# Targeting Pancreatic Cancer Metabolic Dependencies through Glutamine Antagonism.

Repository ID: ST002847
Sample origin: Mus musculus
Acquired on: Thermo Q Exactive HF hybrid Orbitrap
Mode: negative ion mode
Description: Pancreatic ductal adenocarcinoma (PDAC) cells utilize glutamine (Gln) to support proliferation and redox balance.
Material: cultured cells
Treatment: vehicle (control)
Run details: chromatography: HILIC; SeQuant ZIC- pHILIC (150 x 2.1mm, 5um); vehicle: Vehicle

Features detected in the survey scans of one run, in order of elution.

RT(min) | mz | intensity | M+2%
11.92 | 326.9058 | 2.7e4 | -
11.92 | 117.0182 | 2.6e4 | -
11.92 | 133.0134 | 2.6e4 | -
11.92 | 165.0396 | 2.5e4 | -
11.94 | 114.9349 | 1.4e5 | -
11.94 | 121.9857 | 9.2e4 | -
11.94 | 121.9642 | 7.6e4 | -
11.94 | 122.0088 | 7.1e4 | -
11.94 | 206.0692 | 6.1e4 | -
11.94 | 136.8622 | 5.0e4 | -
11.94 | 224.0796 | 3.0e4 | -
11.94 | 156.0651 | 2.8e4 | -
11.94 | 329.1109 | 2.5e4 | -
11.96 | 126.9041 | 5.3e4 | -
11.96 | 78.0825 | 4.7e4 | -
11.96 | 167.0566 | 3.2e4 | -
11.98 | 351.0925 | 5.7e4 | -
11.98 | 78.0707 | 5.1e4 | -
11.98 | 194.8676 | 3.4e4 | -
11.98 | 168.0424 | 3.4e4 | -
12.00 | 140.0705 | 4.8e4 | -
12.00 | 152.0110 | 2.7e4 | -
12.02 | 94.9624 | 1.0e5 | -
12.02 | 301.0640 | 5.3e4 | -
12.02 | 191.0552 | 4.7e4 | -
12.02 | 154.9466 | 4.1e4 | -
12.02 | 131.0336 | 2.9e4 | -
12.05 | 95.9604 | 8.1e4 | -
12.05 | 272.0532 | 6.1e4 | -
12.05 | 121.9641 | 5.6e4 | -
12.05 | 283.1036 | 3.7e4 | -
12.05 | 157.0500 | 3.1e4 | -
12.05 | 152.0103 | 2.5e4 | -
12.07 | 107.9328 | 1.0e5 | -
12.07 | 154.0111 | 6.1e4 | -
12.07 | 88.0545 | 5.6e4 | -
12.07 | 174.0825 | 5.6e4 | -
12.07 | 119.0289 | 4.5e4 | -
12.07 | 78.9709 | 3.2e4 | -
12.07 | 92.0627 | 3.1e4 | -
